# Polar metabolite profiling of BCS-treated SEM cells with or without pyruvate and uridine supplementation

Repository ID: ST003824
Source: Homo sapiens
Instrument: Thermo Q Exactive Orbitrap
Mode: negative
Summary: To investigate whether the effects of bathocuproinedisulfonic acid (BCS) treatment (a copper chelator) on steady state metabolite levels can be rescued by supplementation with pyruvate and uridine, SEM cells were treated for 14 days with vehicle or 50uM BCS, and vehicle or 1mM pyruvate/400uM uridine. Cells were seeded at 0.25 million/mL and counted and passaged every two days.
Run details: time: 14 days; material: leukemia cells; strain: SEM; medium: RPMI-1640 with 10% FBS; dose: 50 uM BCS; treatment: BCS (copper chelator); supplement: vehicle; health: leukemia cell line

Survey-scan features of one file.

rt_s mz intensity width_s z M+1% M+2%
1084 860.053 6.2e5 18 - - -
1084 686.280 5.5e5 18 1 18 -
1084 309.951 3.9e5 23 - - -
1084 203.987 3.0e5 25 - - -
1084 315.402 2.6e5 6 - - -
1084 979.347 2.5e5 6 - - -
1084 244.963 2.5e5 25 - - -
1084 803.073 2.3e5 21 - - -
1084 388.887 1.9e5 6 - - -
1084 91.638 1.6e5 18 - - -
1084 306.922 1.5e5 28 - - -
1084 628.831 1.4e5 21 - - -
1084 281.249 1.4e5 3 - - -
1084 297.914 1.4e5 15 - - -
1084 140.934 1.4e5 7 - - -
1084 840.763 1.3e5 21 - - -
1084 641.778 1.3e5 4 - - -
1084 403.878 1.0e5 21 - - -
1084 82.086 9.3e4 13 - - -
1084 654.301 7.7e4 10 - - -
1084 135.945 7.4e4 7 - - -
1085 482.871 1.3e6 22 1 9 -
1085 442.865 6.0e5 23 - - -
1085 620.815 2.2e5 13 - - -
1086 256.927 1.3e6 25 - - -
1086 80.012 1.3e6 34 - - -
1086 897.709 1.2e6 21 - - -
1086 230.936 1.0e6 28 - - -
1086 754.087 6.9e5 13 - - -
1086 560.317 5.5e5 18 2 60 -
1086 480.852 5.5e5 23 - - -
1086 588.836 5.1e5 19 - - -
1086 732.094 5.0e5 18 - - -
1086 91.639 4.9e5 21 - - -
1086 508.836 4.3e5 16 - - -
1086 286.890 4.2e5 25 - - -
1086 352.863 3.8e5 21 - - -
1086 167.961 3.2e5 28 - - -
1086 294.886 3.1e5 23 - - -
1086 99.006 3.1e5 18 - - -
1086 548.828 2.8e5 21 - - -
1086 103.413 2.2e5 10 - - -
1086 182.923 1.6e5 25 - - -
1086 84.991 1.6e5 18 - - -
1086 70.313 1.5e5 4 - - -
1086 82.087 1.4e5 15 - - -
1086 918.713 1.4e5 10 - - -
1086 138.999 1.2e5 35 - - -
1086 123.003 1.1e5 16 - - -
1086 293.919 9.9e4 22 - - -
1086 458.909 8.8e4 12 - - -
1086 185.118 7.6e4 6 - - -
1086 615.807 7.0e4 4 - - -
1086 474.847 6.9e4 6 - - -
1087 368.384 1.1e6 22 - - -
1087 294.869 1.8e5 24 - - -
1087 228.908 1.5e5 25 - - -
1087 334.854 1.5e5 24 - - -
1087 228.913 1.3e5 28 - - -
1087 877.713 1.3e6 21 - - -
1087 144.975 1.2e6 29 - - -
1087 441.864 1.1e6 23 - - -
1087 613.803 1.0e6 21 - - -
1087 362.891 9.3e5 22 - - -
1087 164.978 9.2e5 32 - - -
1087 526.828 8.3e5 18 1 13 -
1087 719.266 6.4e5 16 2 126 -
1087 739.261 6.0e5 19 2 51 -
1087 873.383 6.0e5 15 - - -
1087 838.063 5.8e5 16 - - -
1087 484.850 5.6e5 21 - - -
1087 686.781 4.9e5 13 - - -
1087 825.230 4.7e5 18 - - -
1087 162.966 4.0e5 28 - - -
1087 228.941 3.9e5 28 - - -
1087 633.797 3.7e5 17 - - -
1087 706.783 3.6e5 16 - - -
1087 123.971 3.6e5 23 - - -
1087 726.780 3.2e5 16 - - -
1087 79.865 3.1e5 10 - - -
1087 696.774 2.9e5 13 - - -
1087 458.827 2.3e5 21 - - -
1087 165.973 1.9e5 19 - - -
1087 242.947 1.9e5 18 - - -
1087 100.001 1.8e5 16 - - -
1087 73.978 1.6e5 7 - - -
1087 288.887 1.5e5 21 - - -
1087 228.838 1.5e5 9 - - -
1087 683.777 1.4e5 15 - - -
1087 760.762 1.4e5 13 - - -
1087 634.300 1.0e5 7 - - -
1087 359.891 8.9e4 19 - - -
1087 417.861 8.5e4 7 - - -
1087 460.825 7.9e4 9 - - -
1087 674.300 7.2e4 4 - - -
1088 294.876 1.3e5 28 - - -
1088 440.797 1.1e5 25 - - -
1088 272.921 1.1e6 9 - - -
1088 802.741 8.3e5 23 - - -
1088 772.250 7.3e5 15 2 65 -
1088 296.908 6.8e5 27 - - -
1088 613.301 5.5e5 19 1 15 -
1088 269.958 4.7e5 25 - - -
1088 878.214 3.6e5 18 - - -
1088 150.962 3.4e5 32 - - -
1088 944.027 3.0e5 16 - - -
1088 932.698 3.0e5 18 - - -
1088 408.884 2.8e5 19 - - -
1088 294.920 2.8e5 7 - - -
1088 860.387 2.0e5 15 - - -
1088 311.939 1.4e5 13 - - -
1088 116.962 1.4e5 6 - - -
1088 600.816 1.3e5 13 - - -
1088 188.870 1.1e5 21 - - -
1088 449.861 8.6e4 16 - - -
1088 590.815 6.8e4 15 - - -
1088 348.911 6.7e4 3 - - -
1088 324.933 6.2e4 7 - - -
1090 162.954 3.9e5 16 - - -
1090 343.897 2.8e5 22 - - -
1090 229.025 1.8e5 18 - - -
1090 803.406 1.7e5 6 - - -
1090 162.905 1.5e5 7 - - -
1090 266.929 1.5e5 12 - - -
1090 123.004 1.1e5 15 - - -
1090 163.994 1.1e5 7 - - -
1090 369.386 9.5e4 6 - - -
1090 131.035 9.1e4 9 - - -
1090 384.876 8.0e4 9 - - -
1090 231.943 5.7e4 6 - - -
1091 684.112 8.5e4 16 - - -
1091 402.884 6.6e5 25 - - -
1091 171.960 4.1e5 31 - - -
1091 182.989 2.4e5 34 - - -
1091 248.895 2.2e5 3 - - -
1091 228.916 2.0e5 15 - - -
1091 284.958 1.3e5 25 - - -
1091 295.039 9.2e4 13 - - -
1091 390.923 8.7e4 19 - - -
1091 509.841 7.2e4 4 - - -
1091 444.893 7.0e4 7 - - -
1093 168.962 1.7e5 32 - - -
1093 271.945 1.5e5 24 - - -
1093 162.970 1.2e5 16 - - -
1093 694.804 1.0e5 4 - - -
1093 352.945 7.1e4 6 - - -
1094 832.744 1.8e5 6 - - -
1094 375.923 9.8e4 23 - - -
1094 412.886 7.6e4 12 - - -
1094 564.792 6.8e4 6 - - -
1096 162.953 2.9e5 18 - - -
1096 162.906 1.3e5 13 - - -
1096 122.932 1.1e5 12 - - -
1096 188.871 9.2e4 9 - - -
1096 386.881 7.1e4 16 - - -
1096 399.884 6.9e4 6 - - -
1096 234.158 6.1e4 9 - - -
1097 825.063 1.2e5 4 - - -
1097 246.930 8.1e4 14 - - -
1097 163.994 8.0e4 6 - - -
1098 439.862 6.1e4 4 - - -
1099 199.134 5.7e4 6 - - -
1102 852.715 1.1e5 7 - - -
1102 873.718 7.9e4 6 - - -
1102 180.958 6.5e4 12 - - -
1103 746.746 1.7e5 9 - - -
1103 673.769 1.6e5 6 1 18 -
1103 799.731 1.4e5 6 - - -
1103 885.699 1.0e5 6 - - -
1103 905.694 6.9e4 6 - - -
1103 139.001 5.7e4 7 - - -
1104 375.869 2.4e5 10 1 17 -
1104 640.782 1.3e5 7 1 35 -
1105 522.805 4.4e5 9 1 9 -
1105 408.855 4.0e5 9 1 14 -
1105 628.773 3.4e5 8 1 9 8
1105 355.873 3.3e5 10 1 9 -
1105 562.800 3.1e5 9 1 8 -
1105 840.706 2.7e5 9 - - -
1105 734.737 2.1e5 8 - - -
1105 693.766 1.9e5 8 1 22 -
1105 779.734 1.5e5 9 - - -
1105 832.714 1.4e5 8 - - -
1105 726.750 1.3e5 9 - - -
1105 946.671 1.2e5 8 - - -
1105 620.785 1.2e5 10 - - -
1105 200.957 1.0e5 19 - - -
1105 352.868 9.9e4 8 - - -
1105 668.765 9.7e4 9 - - -
1105 567.801 8.2e4 8 1 29 -
1105 461.837 6.9e4 8 - - -
1105 351.874 6.2e4 9 - - -
1106 456.834 7.2e5 10 1 8 -
1106 648.769 9.3e4 5 1 23 -
1106 681.756 7.6e4 5 - - -
1106 432.873 6.6e4 9 - - -
1106 587.798 6.5e4 9 - - -
1106 416.842 1.3e6 9 1 4 6
1106 116.928 4.4e5 20 - - -
1106 156.943 7.7e4 15 - - -
1106 117.929 6.7e4 14 - - -
1107 689.743 5.8e4 5 - - -
1107 575.789 5.8e4 6 - - -
1108 644.747 1.7e5 5 1 20 14
1108 856.679 1.1e5 6 - - -
1108 750.714 1.1e5 6 - - -
1108 326.909 1.0e5 11 - - -
1108 284.898 9.3e4 9 - - -
1108 636.759 7.9e4 5 - - -
1108 392.881 7.8e4 9 - - -
1108 656.755 6.8e4 5 - - -
1108 697.729 6.3e4 3 - - -
1108 383.856 6.3e4 8 - - -
1108 272.900 6.1e4 9 - - -
1108 312.893 6.0e4 6 - - -
1108 603.771 5.9e4 3 - - -
1108 684.741 5.7e4 6 - - -
1109 286.916 1.4e5 10 - - -
1109 578.773 1.3e5 7 - - -
1109 424.829 9.9e4 8 - - -
1109 363.860 9.2e4 6 - - -
1109 220.944 9.0e4 10 - - -
1109 432.816 6.8e5 7 1 5 13
1109 472.808 4.0e5 6 1 5 15
1109 99.009 2.6e5 24 - - -
1109 538.779 2.5e5 6 1 8 11
1109 180.932 1.2e5 12 - - -
1109 660.720 1.2e5 5 1 22 25
1109 594.747 1.0e5 6 - - -
1109 288.895 8.9e4 14 - - -
1111 366.844 7.3e5 9 1 4 13
1111 488.782 2.5e5 7 - - -
1111 554.755 1.6e5 6 - - -
1111 676.697 1.0e5 5 - - -
1112 326.852 1.3e6 8 1 4 13
1112 610.724 6.9e4 6 - - -
1112 382.818 5.6e5 8 1 5 20
1112 448.790 4.5e5 6 1 6 19
1112 504.756 2.1e5 6 - - -
1112 570.729 1.7e5 6 - - -
1112 302.890 7.8e4 10 - - -
1112 112.988 6.7e4 30 - - -
1112 440.803 6.0e4 6 1 40 -
1113 692.670 7.7e4 5 - - -
1113 304.869 7.3e4 10 - - -
1114 139.976 9.0e5 8 - - -
1114 464.764 3.8e5 8 1 5 26
1114 156.952 1.5e5 17 - - -
1114 184.929 1.2e5 15 - - -
1114 161.957 1.1e5 15 - - -
1114 180.952 1.1e5 15 - - -
1115 342.826 9.4e5 11 1 5 21
1115 520.729 1.3e5 8 - - -
1115 586.703 1.1e5 7 - - -
1115 398.792 4.4e5 11 1 4 27
1115 194.908 2.7e5 17 - - -
1115 200.942 1.5e5 17 - - -
1115 602.676 1.0e5 10 - - -
1117 480.737 2.9e5 12 - - -
1117 580.695 5.7e4 13 - - -
1118 482.735 1.0e5 13 - - -
1118 358.800 8.8e5 17 1 3 27
1118 320.844 2.0e5 13 - - -
1118 74.968 1.7e5 26 - - -
1118 536.702 9.5e4 14 - - -
1118 196.926 6.4e4 20 - - -
1118 420.799 6.1e4 14 - - -
1118 222.891 5.9e4 13 - - -
1120 414.766 3.7e5 23 1 6 -
1120 139.976 1.1e6 14 - - -
1120 156.914 1.9e5 22 - - -
1120 116.928 1.2e5 9 - - -
1120 618.652 1.1e5 20 1 5 42
1120 97.984 9.5e4 25 - - -
1120 210.882 6.6e4 20 - - -
1121 292.827 1.1e6 17 - - -
1121 416.764 1.3e5 17 - - -
1121 141.974 9.8e4 25 - - -
1121 216.916 9.5e4 17 - - -
1121 552.677 8.2e4 19 - - -
1121 114.980 7.8e4 29 - - -
1121 116.964 5.8e4 23 - - -
1123 458.756 7.1e4 17 - - -
1123 238.859 9.5e5 17 1 2 8
1123 121.029 5.8e5 11 - - -
1123 336.818 4.0e5 17 1 4 32
1123 294.826 3.2e5 15 - - -
1123 496.711 2.9e5 22 1 7 45
1123 432.738 9.4e4 19 - - -
1123 474.729 9.2e4 19 - - -
1123 177.931 9.2e4 17 - - -
1123 119.002 8.2e4 20 - - -
1123 172.917 6.0e4 37 - - -
1124 374.773 5.6e5 18 1 5 33
1124 430.740 2.2e5 17 - - -
1124 634.626 1.0e5 20 - - -
1124 596.668 9.1e4 20 - - -
1125 512.685 1.6e5 17 - - -
1125 237.864 1.1e5 17 - - -
1125 238.865 6.1e4 17 - - -
1126 99.009 2.5e5 14 - - -
1126 436.773 1.2e5 19 - - -
1126 514.683 8.8e4 17 - - -
1126 100.965 6.4e4 22 - - -
1128 298.861 8.6e4 15 - - -
1128 612.644 6.4e4 16 - - -
1139 112.988 6.6e4 8 - - -
1141 244.906 1.9e5 3 - - -
1141 326.852 1.8e5 19 - - -
1141 382.818 1.2e5 14 - - -
1141 310.878 1.1e5 3 - - -
1141 366.844 1.0e5 3 - - -
1141 448.790 9.2e4 3 - - -
1141 432.816 8.6e4 3 - - -
1142 99.009 2.6e5 16 - - -
1142 464.764 1.2e5 13 - - -
1143 121.029 7.1e5 22 - - -
1143 87.045 3.4e5 92 - - -
1146 112.988 5.6e4 5 - - -
1151 112.988 7.1e4 5 - - -
1151 93.019 6.2e4 20 - - -
1152 432.816 5.7e4 18 - - -
1156 80.965 3.6e5 28 - - -
1156 244.906 2.2e5 28 - - -
1156 112.988 6.8e4 11 - - -
1157 310.878 1.4e5 30 - - -
1157 350.870 8.5e4 21 - - -
1157 99.009 2.3e5 8 - - -
1160 129.019 3.5e5 9 - - -
1171 80.965 3.2e5 11 - - -
1171 129.019 3.1e5 9 - - -
1179 93.019 5.8e4 25 - - -
1181 112.988 7.4e4 9 - - -
1182 129.019 3.5e5 9 - - -
1184 80.965 3.4e5 6 - - -
1184 87.045 3.2e5 14 - - -
1187 129.019 3.3e5 6 - - -
1187 112.988 5.9e4 14 - - -
